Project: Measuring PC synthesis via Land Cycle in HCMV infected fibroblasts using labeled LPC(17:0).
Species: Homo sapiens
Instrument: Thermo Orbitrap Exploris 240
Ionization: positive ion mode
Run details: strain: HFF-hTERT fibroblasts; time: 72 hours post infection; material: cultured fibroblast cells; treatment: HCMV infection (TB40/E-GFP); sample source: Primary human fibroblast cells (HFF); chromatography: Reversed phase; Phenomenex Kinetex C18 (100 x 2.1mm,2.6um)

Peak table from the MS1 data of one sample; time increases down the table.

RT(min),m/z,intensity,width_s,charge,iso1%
8.12,626.5718,1.3e5,4,-,-
8.12,572.4885,1.1e5,6,-,-
8.12,494.3241,1.1e5,3,-,-
8.12,524.5401,9.6e4,2,-,-
8.13,1150.8179,4.0e5,6,1,71
8.13,1172.7992,3.6e5,5,1,67
8.13,997.7343,1.6e5,5,1,55
8.14,779.5768,2.8e5,3,-,-
8.14,800.5552,1.6e5,4,1,57
8.15,960.7346,5.2e5,4,1,68
8.15,563.4283,3.5e5,11,-,-
8.15,840.6107,3.4e5,5,1,71
8.15,783.5733,3.3e5,8,-,-
8.15,706.5744,3.1e5,7,1,51
8.15,1202.7922,2.3e5,4,1,74
8.15,640.6242,2.0e5,4,-,-
8.15,601.5232,1.8e5,9,-,-
8.16,580.5666,5.1e5,4,-,-
8.16,982.7157,4.3e5,4,1,55
8.16,772.6648,3.8e5,4,-,-
8.16,1153.8289,3.8e5,4,1,64
8.16,912.5890,2.0e5,5,1,60
8.16,1226.7716,1.4e5,2,-,-
8.16,681.6868,1.4e5,2,-,-
8.16,804.5489,1.0e5,2,-,-
8.16,1237.9231,1.0e5,3,-,-
8.17,562.5558,8.0e5,4,1,49
8.17,381.1674,1.9e5,11,-,-
8.19,615.5715,9.8e5,6,1,47
8.19,780.5920,8.8e5,9,1,47
8.19,1162.8185,8.6e5,4,1,93
8.19,1384.9735,6.7e5,3,1,87
8.19,1070.7575,6.0e5,3,1,52
8.19,1184.7931,5.6e5,6,1,89
8.19,852.6476,5.0e5,13,1,81
8.19,821.6728,4.9e5,15,1,30
8.19,822.6354,4.6e5,4,1,49
8.19,1278.9448,4.5e5,4,-,-
8.19,844.6639,3.6e5,4,-,-
8.19,918.7088,3.4e5,3,-,-
8.19,682.6833,3.2e5,4,-,-
8.19,986.7498,3.1e5,5,1,68
8.19,1008.7315,3.0e5,2,-,-
8.19,910.5701,2.8e5,6,-,-
8.19,864.6472,2.7e5,17,-,-
8.19,762.5289,2.4e5,17,-,-
8.19,828.5749,2.2e5,7,-,-
8.19,852.5724,2.0e5,4,-,-
8.19,339.3452,1.9e5,4,-,-
8.19,505.4730,1.8e5,7,-,-
8.19,1036.6848,1.3e5,4,-,-
8.20,778.5900,8.9e5,4,-,-
8.20,762.5589,8.5e5,5,1,58
8.20,888.5881,6.8e5,4,1,63
8.20,753.4238,6.5e5,3,-,-
8.20,660.5923,5.3e5,6,1,44
8.20,1325.9026,3.9e5,3,1,72
8.20,1061.6234,3.7e5,4,1,42
8.20,783.6539,3.7e5,9,-,-
8.20,1277.9416,3.5e5,4,-,-
8.20,810.6359,3.3e5,7,1,58
8.20,580.5352,2.9e5,6,-,-
8.20,747.4062,2.7e5,4,-,-
8.20,477.4411,2.3e5,4,-,-
8.20,622.5399,2.1e5,9,-,-
8.20,724.5104,1.7e5,3,-,-
8.20,528.3082,1.2e5,6,-,-
8.21,694.4960,6.4e5,5,1,57
8.21,798.6805,5.3e5,6,-,-
8.21,576.5067,4.0e5,9,-,-
8.21,828.6092,3.2e5,4,1,73
8.21,531.4447,3.1e5,29,-,-
8.21,657.6227,2.8e5,6,-,-
8.21,868.6194,2.4e5,9,-,-
8.21,526.2926,2.4e5,12,-,-
8.21,551.3279,2.0e5,3,-,-
8.21,490.2926,1.1e5,7,-,-
8.22,1228.0126,1.1e6,3,1,79
8.22,572.5248,6.2e5,6,1,49
8.22,325.2738,5.5e5,12,-,-
8.22,537.4871,5.4e5,5,1,57
8.22,826.5711,4.8e5,6,1,33
8.22,1469.0933,4.7e5,3,1,78
8.22,656.6186,4.1e5,6,-,-
8.22,593.5971,3.9e5,6,1,38
8.22,774.5385,3.3e5,6,-,-
8.22,804.6102,3.0e5,5,-,-
8.22,327.2893,2.0e5,4,-,-
8.22,688.5276,1.9e5,14,-,-
8.22,703.5734,1.5e5,15,-,-
8.23,587.5488,6.9e5,4,1,30
8.23,577.4801,5.2e5,5,1,38
8.23,766.6546,4.8e5,5,1,44
8.23,638.6567,4.0e5,4,-,-
8.23,604.6030,2.3e5,4,-,-
8.23,477.9429,1.2e5,7,-,-
8.24,624.6404,3.7e5,4,1,48
8.24,885.7858,3.6e5,4,1,59
8.24,536.1649,2.9e5,3,-,-
8.25,615.4961,1.2e6,9,1,47
